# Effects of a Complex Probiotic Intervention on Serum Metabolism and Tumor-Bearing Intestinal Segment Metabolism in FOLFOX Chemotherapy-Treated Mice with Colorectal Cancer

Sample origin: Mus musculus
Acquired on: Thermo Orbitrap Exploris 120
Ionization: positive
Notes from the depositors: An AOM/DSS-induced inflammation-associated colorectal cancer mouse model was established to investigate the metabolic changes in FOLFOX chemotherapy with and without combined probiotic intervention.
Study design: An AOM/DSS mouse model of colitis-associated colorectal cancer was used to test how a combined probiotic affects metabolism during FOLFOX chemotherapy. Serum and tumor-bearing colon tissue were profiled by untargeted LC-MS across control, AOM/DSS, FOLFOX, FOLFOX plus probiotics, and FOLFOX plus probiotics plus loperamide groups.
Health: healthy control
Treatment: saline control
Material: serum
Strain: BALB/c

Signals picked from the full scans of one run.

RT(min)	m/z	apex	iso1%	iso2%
2.07	526.431	1.5e5	-	-
2.07	438.298	1.4e5	-	-
2.07	139.123	1.2e5	-	-
2.08	118.032	1.7e6	-	-
2.08	452.313	9.8e5	-	-
2.08	462.334	7.3e5	27	-
2.08	248.131	6.2e5	17	-
2.08	658.286	4.7e5	45	-
2.08	211.039	4.2e5	-	-
2.08	97.076	3.4e5	-	-
2.08	606.318	3.3e5	-	-
2.08	130.065	3.3e5	-	-
2.08	566.322	2.9e5	-	-
2.08	169.061	2.7e5	-	-
2.08	162.066	2.6e5	-	-
2.08	84.044	2.5e5	-	-
2.08	388.254	2.3e5	-	-
2.08	130.159	2.2e5	-	-
2.08	145.076	2.1e5	-	-
2.08	135.003	1.7e5	-	-
2.08	540.446	1.5e5	-	-
2.08	474.297	1.5e5	-	-
2.08	230.121	1.5e5	-	-
2.08	376.142	1.4e5	-	-
2.08	672.525	9.7e4	-	-
2.08	138.077	7.6e4	-	-
2.09	440.313	2.3e6	24	-
2.09	240.102	2.3e6	18	-
2.09	297.144	1.4e6	-	-
2.09	386.290	1.0e6	23	-
2.09	172.087	2.1e5	-	-
2.09	196.080	2.0e5	-	-
2.09	308.139	1.3e5	-	-
2.09	352.150	1.1e5	-	-
2.09	195.061	1.0e5	-	-
2.09	115.050	9.3e4	-	-
2.09	126.074	8.3e4	-	-
2.10	388.306	9.7e5	25	-
2.10	332.218	9.7e5	17	-
2.10	534.319	9.5e5	30	-
2.10	583.255	8.3e5	34	-
2.10	716.435	7.3e5	70	-
2.10	552.402	5.9e5	-	-
2.10	149.023	3.7e5	-	-
2.10	279.159	3.5e5	-	-
2.10	370.174	2.7e5	-	-
2.10	354.200	2.2e5	-	-
2.10	230.248	2.1e5	-	-
2.10	149.071	1.8e5	-	-
2.10	276.090	1.5e5	-	-
2.10	212.092	1.2e5	-	-
2.10	126.055	1.2e5	-	-
2.10	179.118	1.1e5	-	-
2.10	132.077	9.6e4	-	-
2.10	780.552	6.7e4	-	-
2.10	127.087	6.6e4	-	-
2.10	359.124	6.4e4	-	-
2.11	319.126	1.6e6	14	-
2.11	169.076	1.4e6	-	-
2.11	335.100	9.6e5	14	-
2.11	384.274	8.6e5	24	-
2.11	582.317	7.5e5	-	-
2.11	598.290	5.3e5	-	-
2.11	286.201	3.3e5	-	-
2.11	177.066	2.0e5	-	-
2.11	186.066	1.2e5	-	-
2.11	356.243	1.1e5	-	-
2.11	290.269	9.9e4	-	-
2.11	275.277	8.4e4	-	-
2.11	107.967	8.2e4	-	-
2.11	532.337	8.0e4	-	-
2.11	202.180	6.8e4	-	-
2.12	562.349	2.6e6	28	-
2.12	279.134	2.5e6	16	-
2.12	180.065	9.8e5	10	-
2.12	524.277	4.5e5	-	-
2.12	549.320	3.8e5	-	-
2.12	536.371	2.8e5	-	-
2.12	554.381	2.3e5	-	-
2.12	191.081	2.0e5	-	-
2.12	155.118	1.9e5	-	-
2.12	135.092	1.8e5	-	-
2.12	206.117	1.5e5	-	-
2.12	140.082	9.4e4	-	-
2.12	638.499	8.9e4	-	-
2.12	183.076	8.8e4	-	-
2.12	72.044	7.5e4	-	-
2.13	512.371	1.9e6	30	-
2.13	258.108	4.3e5	-	-
2.13	126.066	3.2e5	-	-
2.13	510.320	2.9e5	-	-
2.13	273.181	2.8e5	-	-
2.13	280.090	9.2e4	-	-
2.13	267.133	8.3e4	-	-
2.15	578.321	7.4e5	-	-
2.15	738.448	5.1e5	77	-
2.15	186.112	3.9e5	-	-
2.15	550.315	3.3e5	-	-
2.15	181.108	1.5e5	-	-
2.16	500.277	8.6e5	27	-
2.16	198.062	2.4e5	-	-
2.16	216.113	2.1e5	-	-
2.16	199.086	1.6e5	-	-
2.16	172.083	1.3e5	-	-
2.16	139.048	1.3e5	-	-
2.16	101.107	8.1e4	-	-
2.16	233.092	7.2e4	-	-
2.17	536.335	2.4e6	28	-
2.17	150.064	7.5e5	-	-
2.17	526.350	5.3e5	-	-
2.17	600.330	2.9e5	34	-
2.17	273.048	2.8e5	-	-
2.17	508.340	2.7e5	-	-
2.17	274.201	2.0e5	-	-
2.17	574.290	1.3e5	-	-
2.17	257.074	1.2e5	-	-
2.18	360.274	8.5e5	-	-
2.18	358.259	4.8e5	-	-
2.18	333.171	4.7e5	21	-
2.18	316.144	4.2e5	19	-
2.18	189.113	2.3e5	-	-
2.19	534.317	7.7e5	27	-
2.19	426.321	6.2e5	27	-
2.19	760.461	4.2e5	82	-
2.19	550.290	3.6e5	-	-
2.19	143.081	2.4e5	-	-
2.19	224.074	1.7e5	-	-
2.19	355.263	1.2e5	-	-
2.19	373.274	1.2e5	-	-
2.19	265.117	6.6e4	-	-
2.20	498.319	1.4e6	-	-
2.20	538.350	7.0e5	30	-
2.20	782.474	3.4e5	78	-
2.20	99.092	2.8e5	-	-
2.20	168.074	1.0e5	-	-
2.20	168.065	1.0e5	-	-
2.22	576.330	8.8e5	29	-
2.22	376.142	2.9e5	-	-
2.22	166.038	2.3e5	-	-
2.22	158.027	1.4e5	-	-
2.22	204.077	1.1e5	-	-
2.22	237.148	8.4e4	-	-
2.22	642.154	7.6e4	-	-
2.22	321.181	7.2e4	-	-
2.23	146.027	2.4e6	6	4
2.23	70.029	9.7e5	-	-
2.23	125.071	9.2e5	-	-
2.23	185.071	6.5e5	10	-
2.23	202.097	5.4e5	-	-
2.23	112.059	3.3e5	-	-
2.23	527.661	2.6e5	69	-
2.23	180.102	2.5e5	-	-
2.23	804.487	2.2e5	84	-
2.23	140.118	2.2e5	-	-
2.23	120.056	2.1e5	-	-
2.23	340.136	1.8e5	-	-
2.23	512.985	1.6e5	-	-
2.23	134.118	8.0e4	-	-
2.23	100.022	7.8e4	-	-
2.23	88.112	7.5e4	-	-
2.23	327.078	6.3e4	-	-
2.24	578.345	3.8e5	-	-
2.24	81.045	3.3e5	-	-
2.24	205.097	3.2e5	-	-
2.24	255.080	1.9e5	-	-
2.24	250.147	7.5e4	-	-
2.25	330.227	3.6e5	-	-
2.25	542.337	3.3e5	77	-
2.25	538.387	3.2e5	-	-
2.25	195.113	7.4e4	-	-
2.25	271.075	6.4e4	-	-
2.26	282.049	2.3e6	9	7
2.26	266.075	2.2e6	9	-
2.26	130.097	1.6e6	5	-
2.26	131.081	1.1e6	6	-
2.26	552.330	6.6e5	27	-
2.26	509.160	5.2e5	-	-
2.26	97.040	4.9e5	-	-
2.26	557.011	3.7e5	76	-
2.26	571.687	3.3e5	79	-
2.26	826.501	1.5e5	86	-
2.26	172.097	1.3e5	-	-
2.26	272.185	1.2e5	-	-
2.26	114.128	9.7e4	-	-
2.26	528.329	9.7e4	-	-
2.26	361.117	8.6e4	-	-
2.26	213.123	8.4e4	-	-
2.26	367.026	8.4e4	-	-
2.26	71.049	6.4e4	-	-
2.27	194.037	7.2e5	-	-
2.27	474.225	3.1e5	-	-
2.27	211.063	2.8e5	-	-
2.27	196.034	2.5e5	-	-
2.27	586.362	1.9e5	94	-
2.27	206.118	1.4e5	-	-
2.27	357.152	1.2e5	-	-
2.27	170.129	9.6e4	-	-
2.27	351.052	7.6e4	-	-
2.29	332.243	1.0e6	-	-
2.29	402.285	9.8e5	-	-
2.29	144.066	8.3e5	7	-
2.29	512.371	5.8e5	-	-
2.29	400.269	4.8e5	-	-
2.29	152.071	2.1e5	-	-
2.29	848.514	1.4e5	74	-
2.29	267.059	1.0e5	-	-
2.29	150.077	8.7e4	-	-
2.29	181.097	7.5e4	-	-
2.30	510.356	2.6e5	-	-
2.30	175.063	2.6e5	-	-
2.30	412.306	1.4e5	-	-
2.30	158.118	1.2e5	-	-
2.31	498.356	1.3e6	-	-
2.31	294.170	4.9e5	-	-
2.31	348.156	7.9e4	-	-
2.31	169.037	7.6e4	-	-
2.32	236.165	3.4e5	-	-
2.32	87.055	3.0e5	-	-
2.32	102.066	1.9e5	-	-
2.32	398.254	1.7e5	-	-
2.32	845.674	1.4e5	-	-
2.32	601.038	1.2e5	102	-
2.32	285.131	1.0e5	-	-
2.32	295.108	7.1e4	-	-
2.32	554.345	6.8e4	-	-
2.34	258.109	3.4e5	-	-
2.34	87.092	3.1e5	-	-
2.34	119.064	1.5e5	-	-
2.34	359.150	1.3e5	-	-
2.34	870.526	8.4e4	87	-
2.34	271.165	7.5e4	-	-
2.34	892.539	6.6e4	69	-
2.35	177.102	2.4e6	-	-
2.35	129.102	5.5e5	-	-
2.35	151.087	2.4e5	-	-
2.35	615.713	1.1e5	78	-
2.35	292.949	1.0e5	-	-
2.35	108.048	9.5e4	-	-
2.35	197.128	8.2e4	-	-
2.35	88.087	8.0e4	-	-
2.35	276.975	7.8e4	-	-
2.35	250.038	7.4e4	-	-
2.36	316.212	2.7e5	20	-
2.36	176.082	1.2e5	-	-
2.36	224.128	6.9e4	-	-
2.36	630.389	6.8e4	100	-
2.37	130.098	2.2e6	5	-
2.37	448.209	4.6e5	-	-
2.37	112.087	3.9e5	-	-
2.37	153.063	3.2e5	-	-
2.37	258.170	2.4e5	-	-
2.37	204.089	1.5e5	-	-
2.37	170.129	1.4e5	-	-
2.37	139.098	9.7e4	-	-
2.37	167.118	9.0e4	-	-
2.37	155.129	8.3e4	-	-
2.37	131.073	6.8e4	-	-
2.39	99.092	3.1e5	-	-
2.39	260.053	2.1e5	-	-
2.39	158.154	1.6e5	-	-
2.39	248.103	1.3e5	-	-
2.39	174.112	1.1e5	-	-
2.39	664.346	8.8e4	-	-
2.39	82.053	8.3e4	-	-
2.39	644.377	7.7e4	-	-
2.40	244.079	3.6e5	-	-
2.40	366.227	1.8e5	-	-
2.40	182.027	1.6e5	-	-
2.40	332.243	1.4e5	-	-
2.40	184.108	1.1e5	-	-
2.40	104.992	1.1e5	-	-
2.40	111.059	8.0e4	-	-
2.40	139.915	7.6e4	-	-
2.41	83.060	7.8e5	-	-
2.41	110.071	4.9e5	-	-
2.41	176.147	2.1e5	-	-
2.41	154.061	1.3e5	-	-
2.41	180.978	9.9e4	-	-
2.41	478.197	9.4e4	-	-
2.41	162.112	9.0e4	-	-
2.41	225.207	7.1e4	-	-
2.42	175.087	1.9e6	12	-
2.42	192.113	1.6e6	11	-
2.42	172.063	9.1e5	-	-
2.42	191.095	3.1e5	-	-
2.42	155.060	2.4e5	-	-
2.42	330.227	1.7e5	-	-
2.42	326.146	1.6e5	-	-
2.42	146.060	1.2e5	-	-
2.42	174.068	1.1e5	-	-
2.42	640.345	1.1e5	-	-
2.42	245.099	1.1e5	-	-
2.42	268.152	1.1e5	-	-
2.42	187.097	9.7e4	-	-
2.42	156.068	8.6e4	-	-
2.42	85.029	8.2e4	-	-
2.42	645.064	7.9e4	-	-
2.42	171.055	6.8e4	-	-
2.43	374.254	1.2e6	20	-
2.43	345.135	2.1e5	-	-
2.43	527.049	1.6e5	-	-
2.43	100.112	1.5e5	-	-
2.43	495.296	1.4e5	-	-
2.43	356.243	7.9e4	-	-
2.43	168.054	6.8e4	-	-
2.43	224.113	6.5e4	-	-
2.45	319.165	1.3e6	-	-
2.45	146.118	7.5e5	-	-
2.45	112.059	4.4e5	-	-
2.45	184.073	3.9e5	-	-
2.45	263.103	3.2e5	-	-
2.45	185.092	2.7e5	-	-
2.45	259.069	2.1e5	-	-
2.45	144.113	2.0e5	-	-
2.45	238.093	1.7e5	-	-
2.45	263.175	1.6e5	-	-
2.45	288.253	1.6e5	-	-
2.45	216.077	1.3e5	-	-
2.45	160.097	1.3e5	-	-
2.45	276.049	8.5e4	-	-
2.45	260.075	8.0e4	-	-
2.46	603.293	2.1e6	-	-
2.46	638.330	1.7e6	-	-
2.46	347.150	1.1e6	22	-
2.46	643.286	1.1e6	-	-
2.46	659.259	5.7e5	-	-
2.46	477.275	1.5e5	-	-
2.46	386.199	1.4e5	-	-
2.46	200.139	1.0e5	-	-
2.46	199.108	1.0e5	-	-
2.46	94.065	8.7e4	-	-
2.46	212.103	7.0e4	-	-
2.46	203.022	7.0e4	-	-
2.47	304.212	1.2e6	-	-
2.47	266.139	7.5e5	-	-
2.47	301.212	6.5e5	-	-
2.47	166.086	5.0e5	-	-
2.47	90.091	3.6e5	-	-
2.47	204.123	2.8e5	-	-
2.47	461.108	1.2e5	-	-
2.47	118.123	8.5e4	-	-
2.47	133.043	7.6e4	-	-
2.48	152.079	3.7e5	-	-
2.48	372.238	3.3e5	-	-
2.48	144.102	2.8e5	-	-
2.48	187.048	1.7e5	-	-
2.48	203.093	1.2e5	-	-
2.48	164.074	1.0e5	-	-
2.50	337.274	9.4e5	-	-
2.50	431.097	3.8e5	-	-
2.50	579.293	3.2e5	-	-
2.50	144.982	1.7e5	-	-
2.51	342.212	1.3e5	-	-
2.51	249.090	9.1e4	-	-
2.51	111.050	6.6e4	-	-
2.51	374.171	6.4e4	-	-
2.52	132.102	2.8e6	-	-
2.52	386.239	2.1e5	-	-
2.52	344.139	1.7e5	-	-
2.52	142.086	1.4e5	-	-
2.52	280.164	1.3e5	-	-
2.52	546.283	1.2e5	-	-
2.52	105.066	1.1e5	-	-
2.53	191.085	2.5e6	8	-
2.53	70.065	2.4e6	7	-
2.53	659.258	2.4e6	32	12
2.53	227.086	2.3e6	4	-
2.53	361.274	2.1e6	-	-
2.53	243.060	1.9e6	6	-
2.53	113.071	1.6e6	5	-
2.53	627.293	8.9e5	-	-
2.53	645.301	5.7e5	34	-
2.53	302.196	5.0e5	18	-
2.53	129.066	4.8e5	-	-
2.53	163.050	2.9e5	-	-
2.53	335.074	2.0e5	-	-
2.53	72.081	1.9e5	-	-
2.53	158.129	1.9e5	-	-
2.53	667.285	1.8e5	-	-
2.53	130.050	1.5e5	-	-
2.53	148.039	1.3e5	-	-
2.53	176.128	1.1e5	-	-
2.53	141.077	1.1e5	-	-
2.53	216.123	1.1e5	-	-
2.53	232.118	9.5e4	-	-
2.53	183.113	9.1e4	-	-
2.53	103.087	7.8e4	-	-
2.53	169.097	7.6e4	-	-
2.53	127.050	7.1e4	-	-
2.53	166.061	6.8e4	-	-
2.53	198.113	6.5e4	-	-
2.53	236.103	6.5e4	-	-
2.53	126.103	6.3e4	-	-
2.54	583.324	2.6e6	32	-
2.54	220.108	2.4e6	12	-
2.54	601.335	1.8e6	-	-
2.54	244.154	7.1e5	15	-
2.54	681.241	5.6e5	-	-
2.54	665.268	5.4e5	-	-
2.54	606.308	5.0e5	-	-
